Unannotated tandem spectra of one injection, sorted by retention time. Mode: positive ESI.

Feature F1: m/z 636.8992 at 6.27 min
10–50 %: m/z 133.0861 / 149.0969 / 177.1087 / 186.0849 / 258.0459 / 271.1516 / 307.2087 / 365.1396 / 407.2019 / 424.2109 / 495.2592 / 507.3044 / 619.3521 / 635.3338 / 635.3658
> 50 %: m/z 89.0595 / 247.2038 / 636.9041

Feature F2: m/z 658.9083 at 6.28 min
> 50 %: m/z 85.1030 / 94.9941 / 127.1511 / 133.0870 / 227.2090 / 242.2862 / 311.1469 / 363.1768 / 363.2557 / 407.2140 / 437.3029 / 467.3271 / 483.5034 / 495.2560 / 595.0186 / 609.3582 / 656.4270 / 658.9130

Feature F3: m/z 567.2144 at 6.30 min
≤ 10 %: m/z 211.0622 / 243.0934 / 261.1129 / 294.2365 / 299.0901 / 307.1686 / 362.1856 / 564.3788
10–50 %: m/z 89.0609 / 152.0388 / 193.1179 / 268.1511 / 300.2933 / 347.1089 / 366.2599 / 377.2411 / 563.7807
> 50 %: m/z 567.2179

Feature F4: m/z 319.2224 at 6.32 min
≤ 10 %: m/z 187.0282 / 193.0429 / 242.9276 / 263.0789 / 277.1785 / 277.6926 / 283.2523 / 295.1455 / 299.1379
10–50 %: m/z 117.1106 / 209.0473 / 227.0589 / 245.0672 / 249.0587 / 281.0812 / 299.8961 / 306.1708
> 50 %: m/z 319.2213

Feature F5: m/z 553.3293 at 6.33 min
10–50 %: m/z 135.1179 / 178.1486 / 201.1532 / 215.0880 / 227.0629 / 239.1278 / 249.1373 / 289.7070 / 293.2122 / 308.2232 / 321.2380 / 339.2517 / 365.2767 / 533.7855 / 535.3970 / 543.8071 / 551.8262
> 50 %: m/z 551.3300

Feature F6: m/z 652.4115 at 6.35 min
10–50 %: m/z 213.1241 / 217.1433 / 311.2003 / 337.1000 / 349.1684 / 363.1107 / 403.2532 / 409.2218 / 413.2643 / 435.2778 / 443.2832 / 451.3088 / 480.7431 / 535.2545 / 617.3630 / 649.4144
> 50 %: m/z 184.0741 / 652.4150

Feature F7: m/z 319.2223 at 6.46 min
≤ 10 %: m/z 166.8954
10–50 %: m/z 105.9490 / 125.0559 / 165.1044 / 177.0321 / 183.1035 / 185.1165 / 198.9852 / 228.0596 / 241.2523 / 258.0175 / 261.2006 / 304.1891
> 50 %: m/z 319.2253

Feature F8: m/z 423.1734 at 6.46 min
> 50 %: m/z 109.1043 / 111.0768 / 123.1104 / 137.1330 / 151.1125 / 183.0954 / 183.1385 / 189.1018 / 201.1598 / 235.1300 / 255.2166 / 273.1462 / 301.1439 / 333.1661 / 380.1371 / 399.7432 / 401.0782 / 412.1978

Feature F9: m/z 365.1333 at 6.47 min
10–50 %: m/z 111.0810 / 125.1071 / 134.0880 / 202.1014 / 222.0162 / 239.0611 / 244.1344 / 251.2047 / 277.0205 / 299.1564 / 309.1342 / 331.2605 / 334.1883 / 345.2104 / 349.2032 / 362.0427 / 363.2480
> 50 %: m/z 365.1383

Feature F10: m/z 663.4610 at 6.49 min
≤ 10 %: m/z 159.0852 / 163.1600 / 171.1358 / 310.1429 / 407.2751 / 433.2950 / 477.2791 / 653.8582
10–50 %: m/z 184.0737 / 257.1222 / 336.2589 / 366.2642 / 455.3102 / 487.2414 / 609.4175 / 643.3495 / 661.4250
> 50 %: m/z 663.4645

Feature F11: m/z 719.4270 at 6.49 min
10–50 %: m/z 141.0999 / 221.2420 / 227.1729 / 231.1220 / 249.1349 / 286.0552 / 317.2288 / 347.1328 / 397.2261 / 398.2548 / 517.3154 / 553.2862 / 565.8214 / 663.4309 / 716.4004 / 716.4404 / 717.4056
> 50 %: m/z 184.0723

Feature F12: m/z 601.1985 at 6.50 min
≤ 10 %: m/z 95.0874 / 123.0419 / 123.0817 / 133.0684 / 151.0806 / 223.0975 / 246.1674 / 375.2104 / 382.1031 / 383.0937 / 411.2198 / 591.3607 / 598.4797 / 599.3923
10–50 %: m/z 233.0768 / 381.0955 / 479.1629
> 50 %: m/z 601.2072

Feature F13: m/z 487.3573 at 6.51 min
10–50 %: m/z 85.1012 / 147.1185 / 179.0969 / 193.0769 / 208.1393 / 213.0522 / 221.0972 / 258.1358 / 267.1757 / 299.1977 / 339.2274 / 407.8989 / 425.2949 / 469.2908 / 485.2791 / 485.3402 / 485.7794
> 50 %: m/z 487.3609

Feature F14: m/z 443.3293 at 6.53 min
≤ 10 %: m/z 233.1246 / 437.2629
10–50 %: m/z 83.0506 / 109.1167 / 131.0703 / 144.0772 / 169.0969 / 201.1369 / 265.2441 / 285.1869 / 287.2218 / 331.0897 / 332.1305 / 359.0020 / 425.3461 / 426.3391 / 441.3233
> 50 %: m/z 443.3338

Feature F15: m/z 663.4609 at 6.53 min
≤ 10 %: m/z 135.1160 / 166.9980 / 184.0746 / 207.1748 / 224.0978 / 229.1674 / 245.1423 / 259.2021 / 321.1283 / 338.1093 / 363.2799 / 419.2460 / 437.3004 / 478.6898 / 505.3097 / 529.3425 / 661.4102
> 50 %: m/z 663.4623

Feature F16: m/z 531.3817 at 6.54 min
≤ 10 %: m/z 95.0853 / 205.0847 / 213.0897 / 223.1687 / 233.1611 / 246.1296 / 255.1430 / 290.0266 / 318.0843 / 350.2641 / 385.2127 / 449.2582 / 479.3044 / 497.8176 / 511.3256 / 529.3138 / 529.3706
> 50 %: m/z 531.3871

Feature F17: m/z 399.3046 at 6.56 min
≤ 10 %: m/z 153.0890 / 183.1108 / 186.0138 / 297.3016
10–50 %: m/z 125.0576 / 190.1130 / 199.0237 / 263.0696 / 283.1920 / 289.1820 / 298.2672 / 323.1398 / 344.2181 / 367.1885 / 374.1836 / 387.2077 / 397.2890
> 50 %: m/z 399.3076

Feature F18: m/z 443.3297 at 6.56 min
≤ 10 %: m/z 97.0663 / 111.0827 / 125.0621 / 127.1463 / 133.0909 / 141.1161 / 152.0731 / 184.1174 / 207.1370 / 263.2408 / 319.2175 / 346.2643 / 407.1858 / 426.2919
10–50 %: m/z 204.0844 / 237.1457 / 441.3170
> 50 %: m/z 443.3346

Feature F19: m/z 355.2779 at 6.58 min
10–50 %: m/z 97.0979 / 169.2003 / 237.9011 / 247.2084 / 249.0561 / 264.0820 / 269.2004 / 291.9865 / 299.2591 / 315.1464 / 329.1427 / 331.2887 / 334.6719 / 335.1603 / 337.2819 / 338.3433 / 353.1631
> 50 %: m/z 355.2828

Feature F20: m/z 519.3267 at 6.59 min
10–50 %: m/z 87.0428 / 199.1139 / 216.1060 / 227.0707 / 233.1852 / 281.1252 / 293.1719 / 319.2358 / 321.1922 / 337.2234 / 363.2744 / 369.2006 / 376.1861 / 388.1886 / 401.2447 / 481.2791 / 516.3082
> 50 %: m/z 519.3315

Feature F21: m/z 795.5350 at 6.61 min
≤ 10 %: m/z 97.1020 / 105.0674 / 107.0959 / 127.0682 / 267.1530 / 274.2037 / 341.1927 / 370.2507 / 373.0956 / 384.2015 / 398.2633 / 400.1732 / 478.3376 / 499.3701 / 546.2921 / 791.5881 / 792.6084
> 50 %: m/z 795.5435

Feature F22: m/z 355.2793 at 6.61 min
≤ 10 %: m/z 195.1607 / 199.0244 / 229.0712 / 235.0811 / 245.0438 / 293.1419 / 305.8342 / 331.3076 / 335.1866
10–50 %: m/z 97.1020 / 191.1448 / 241.0729 / 245.2340 / 262.1186 / 263.2224 / 335.6753 / 353.1608
> 50 %: m/z 355.2825

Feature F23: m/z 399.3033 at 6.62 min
≤ 10 %: m/z 89.0595 / 95.0914 / 100.1179 / 101.0706 / 115.0536 / 121.1037 / 129.9740 / 135.0817 / 163.1148 / 189.1613 / 203.1818 / 225.0445 / 251.1672 / 266.0998 / 273.1861 / 335.3001 / 355.2472
> 50 %: m/z 399.3092

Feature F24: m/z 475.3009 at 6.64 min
10–50 %: m/z 93.0691 / 133.0870 / 177.1109 / 205.1737 / 219.0060 / 256.1818 / 279.2195 / 311.2321 / 359.1087 / 371.6973 / 395.1819 / 397.1877 / 398.2679 / 415.0010 / 452.2445 / 473.2982 / 473.3491
> 50 %: m/z 475.3043

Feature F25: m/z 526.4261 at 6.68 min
10–50 %: m/z 91.0773 / 133.0869 / 177.1091 / 219.0073 / 227.1299 / 233.1600 / 241.1426 / 280.1467 / 319.0817 / 325.1972 / 327.2048 / 334.2555 / 410.3012 / 508.3717 / 510.4112 / 515.5753
> 50 %: m/z 509.4068 / 526.4208

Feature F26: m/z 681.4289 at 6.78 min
≤ 10 %: m/z 177.1118 / 189.0876 / 209.1196 / 221.1423 / 277.2032 / 355.2771 / 365.1313 / 399.2962 / 408.8959 / 441.2064 / 625.4293 / 637.3469 / 647.8370 / 667.4576 / 678.4870
10–50 %: m/z 493.3267 / 679.4304
> 50 %: m/z 681.4338

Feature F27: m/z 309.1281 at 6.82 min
≤ 10 %: m/z 111.0786 / 129.0533 / 151.1145 / 154.1308 / 158.9947 / 167.1034 / 205.1586 / 211.1723 / 225.0974 / 262.9247 / 266.1182 / 267.1621 / 275.2344 / 277.1392 / 306.1609 / 307.1129
> 50 %: m/z 309.1297

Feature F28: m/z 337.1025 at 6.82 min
10–50 %: m/z 98.9750 / 119.1084 / 181.1491 / 187.0067 / 223.1624 / 251.0841 / 255.1268 / 256.0629 / 263.2477 / 264.2470 / 293.2128 / 296.6739 / 307.1199 / 334.2384 / 335.0180 / 335.1784 / 335.3061
> 50 %: m/z 337.1043

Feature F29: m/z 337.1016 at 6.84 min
≤ 10 %: m/z 219.2088 / 297.2233
10–50 %: m/z 131.0862 / 137.1281 / 171.0785 / 175.1424 / 217.0851 / 265.1805 / 265.9203 / 267.2274 / 303.0227 / 319.2254 / 335.2467
> 50 %: m/z 337.1018

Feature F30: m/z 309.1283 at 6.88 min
≤ 10 %: m/z 97.0587 / 97.0980 / 105.0713 / 123.1102 / 138.1374 / 150.0273 / 173.0141 / 177.0636 / 220.0440 / 221.1946 / 267.1656 / 276.8743 / 290.1452 / 304.3206 / 306.7434 / 307.1467 / 307.2773
> 50 %: m/z 309.1300

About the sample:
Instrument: maXis
This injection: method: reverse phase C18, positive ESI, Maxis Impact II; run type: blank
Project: Lululemon clothes study
Accession: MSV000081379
